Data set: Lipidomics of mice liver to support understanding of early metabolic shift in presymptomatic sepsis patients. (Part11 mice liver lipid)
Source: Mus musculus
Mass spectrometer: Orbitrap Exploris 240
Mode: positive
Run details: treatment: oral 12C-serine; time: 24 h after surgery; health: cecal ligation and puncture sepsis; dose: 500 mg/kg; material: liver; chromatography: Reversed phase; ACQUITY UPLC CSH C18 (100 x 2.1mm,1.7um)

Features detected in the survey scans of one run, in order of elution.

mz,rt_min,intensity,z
291.163,0.53,9.1e5,2
241.215,0.53,7.3e5,-
306.169,0.53,1.4e5,-
221.170,0.54,1.4e6,2
362.759,0.54,8.5e5,2
276.158,0.54,6.4e5,2
441.332,0.54,6.3e5,1
235.185,0.54,5.0e5,-
469.363,0.54,4.4e5,1
529.385,0.54,2.2e5,-
299.161,0.54,1.4e5,-
346.222,0.55,1.2e6,-
307.044,0.55,1.1e6,-
768.537,0.55,8.0e5,-
258.110,0.55,5.9e5,-
256.851,0.55,5.2e5,3
608.386,0.55,2.3e5,-
564.359,0.55,2.0e5,-
322.212,0.55,1.7e5,-
302.196,0.57,1.4e6,1
246.206,0.57,6.0e5,-
432.280,0.57,4.8e5,-
388.254,0.57,3.8e5,-
265.112,0.57,3.7e5,-
476.306,0.57,3.4e5,-
304.896,0.57,2.7e5,-
344.228,0.57,2.5e5,-
288.922,0.57,2.3e5,-
520.332,0.57,2.2e5,-
239.149,0.58,7.4e5,-
283.175,0.58,5.1e5,-
292.202,0.58,3.3e5,-
372.099,0.58,2.3e5,-
526.362,0.59,1.3e6,2
244.227,0.59,4.5e5,-
416.228,0.60,1.1e6,-
574.286,0.61,1.2e6,-
358.259,0.62,1.5e6,-
240.080,0.62,1.3e6,-
241.093,0.62,8.1e5,-
227.450,0.62,5.9e5,-
217.107,0.63,1.5e6,-
398.769,0.63,1.3e6,-
309.227,0.63,9.3e5,-
254.094,0.64,1.3e6,-
389.253,0.64,8.8e5,-
583.377,0.65,1.4e6,2
292.263,0.65,1.2e6,-
367.269,0.65,1.2e6,-
384.296,0.65,9.2e5,-
219.174,0.65,8.2e5,-
375.210,0.66,1.5e6,-
442.338,0.67,8.3e5,-
668.452,0.67,2.8e5,-
581.379,0.67,2.1e5,-
252.079,0.67,1.8e5,-
357.215,0.69,1.4e6,2
348.201,0.69,9.1e5,1
228.196,0.69,6.2e5,-
250.178,0.69,3.3e5,-
571.283,0.69,2.2e5,-
235.090,0.69,2.0e5,-
304.175,0.70,1.3e6,-
287.149,0.70,7.7e5,-
445.636,0.70,3.6e5,3
500.379,0.70,2.4e5,-
482.405,0.70,1.8e5,-
308.028,0.71,1.1e6,-
310.026,0.71,5.6e5,-
540.861,0.71,3.2e5,-
219.095,0.73,1.2e6,-
486.266,0.73,9.3e5,-
297.133,0.73,5.1e5,-
616.463,0.73,4.1e5,-
652.304,0.74,1.4e6,-
473.264,0.74,1.4e6,-
848.448,0.74,1.2e6,-
724.966,0.74,1.1e6,2
277.107,0.74,7.9e5,-
483.248,0.74,6.3e5,-
227.448,0.74,5.7e5,-
214.918,0.74,4.9e5,-
500.301,0.74,4.7e5,-
484.315,0.74,3.8e5,-
738.355,0.75,6.2e5,-
227.451,0.75,6.1e5,-
441.208,0.75,5.2e5,-
219.712,0.75,3.8e5,-
996.601,0.76,1.2e6,-
541.348,0.76,8.9e5,-
483.647,0.76,6.7e5,3
282.905,0.76,3.9e5,-
458.288,0.77,3.4e5,-
228.269,0.78,1.2e6,-
367.105,0.78,2.8e5,-
713.420,0.78,1.9e5,-
295.101,0.78,1.8e5,-
270.316,0.79,8.1e5,-
429.227,0.79,2.0e5,-
274.274,0.79,2.0e5,-
910.563,0.80,3.3e5,1
681.949,0.80,1.5e5,2
455.786,0.82,4.4e5,2
390.220,0.82,1.9e5,-
214.253,0.82,1.5e5,-
288.290,0.83,1.4e5,-
253.180,0.84,3.4e5,-
472.306,0.84,3.1e5,1
288.253,0.84,2.6e5,-
399.217,0.84,1.6e5,1
273.185,0.84,1.3e5,-
755.469,0.85,1.9e5,1
304.300,0.86,1.4e6,1
470.290,0.86,9.8e5,1
397.201,0.86,3.7e5,-
414.228,0.86,3.5e5,1
414.373,0.86,1.8e5,1
640.393,0.87,1.0e6,2
567.364,0.87,7.8e5,1
297.082,0.87,5.7e5,-
337.075,0.87,5.1e5,1
299.062,0.87,3.8e5,-
225.043,0.87,2.8e5,-
748.541,0.87,2.6e5,1
224.062,0.87,2.3e5,-
353.049,0.87,2.2e5,-
427.265,0.87,2.1e5,3
792.567,0.87,1.6e5,1
225.060,0.87,1.6e5,-
339.153,0.87,1.5e5,-
298.082,0.87,1.4e5,-
442.259,0.87,1.3e5,-
433.178,0.88,1.3e6,1
266.150,0.88,1.0e6,1
210.087,0.88,8.8e5,1
478.236,0.88,4.3e5,1
450.204,0.88,3.4e5,-
331.217,0.88,3.0e5,-
542.324,0.88,2.9e5,1
430.259,0.88,1.8e5,-
251.128,0.88,1.3e5,-
660.489,0.89,4.2e5,1
704.516,0.89,3.3e5,1
866.557,0.90,1.6e5,2
616.463,0.91,5.4e5,1
578.040,0.91,2.6e5,3
572.437,0.93,5.5e5,1
428.389,0.93,2.5e5,1
350.173,0.93,2.1e5,-
518.324,0.94,8.6e5,1
528.411,0.94,5.6e5,1
468.390,0.94,3.0e5,1
334.178,0.94,2.4e5,-
298.347,0.95,1.1e6,1
484.384,0.95,5.6e5,1
597.375,0.95,2.4e5,2
806.583,0.96,1.8e5,1
440.358,0.97,5.4e5,1
503.114,0.98,3.9e5,1
762.558,0.98,3.2e5,1
476.277,0.98,1.9e5,-
590.322,0.99,5.8e5,1
718.531,0.99,4.4e5,1
442.295,0.99,4.2e5,1
425.775,0.99,3.9e5,2
652.292,0.99,3.3e5,1
369.206,0.99,1.6e5,-
850.543,1.00,6.7e5,1
674.505,1.00,4.9e5,1
258.098,1.01,1.4e5,-
430.404,1.02,7.6e5,1
630.479,1.02,6.0e5,1
548.275,1.02,3.0e5,1
564.240,1.02,2.4e5,-
385.274,1.02,1.8e5,-
633.352,1.02,1.7e5,-
277.216,1.02,1.6e5,-
628.292,1.02,1.5e5,-
416.337,1.02,1.4e5,-
586.453,1.04,6.7e5,1
781.982,1.04,5.1e5,2
355.284,1.04,4.5e5,1
418.353,1.04,3.2e5,-
566.321,1.04,3.2e5,-
398.326,1.04,1.9e5,-
494.324,1.05,1.4e6,1
446.400,1.05,3.0e5,1
275.200,1.05,3.0e5,-
521.657,1.05,2.7e5,3
202.078,1.06,9.8e5,1
542.426,1.06,7.9e5,1
224.063,1.06,7.6e5,-
448.185,1.06,3.1e5,1
248.059,1.06,2.4e5,-
558.295,1.06,2.1e5,-
672.280,1.06,2.0e5,-
299.078,1.07,1.1e6,1
542.322,1.07,8.6e5,1
570.356,1.07,8.5e5,1
281.051,1.07,7.6e5,1
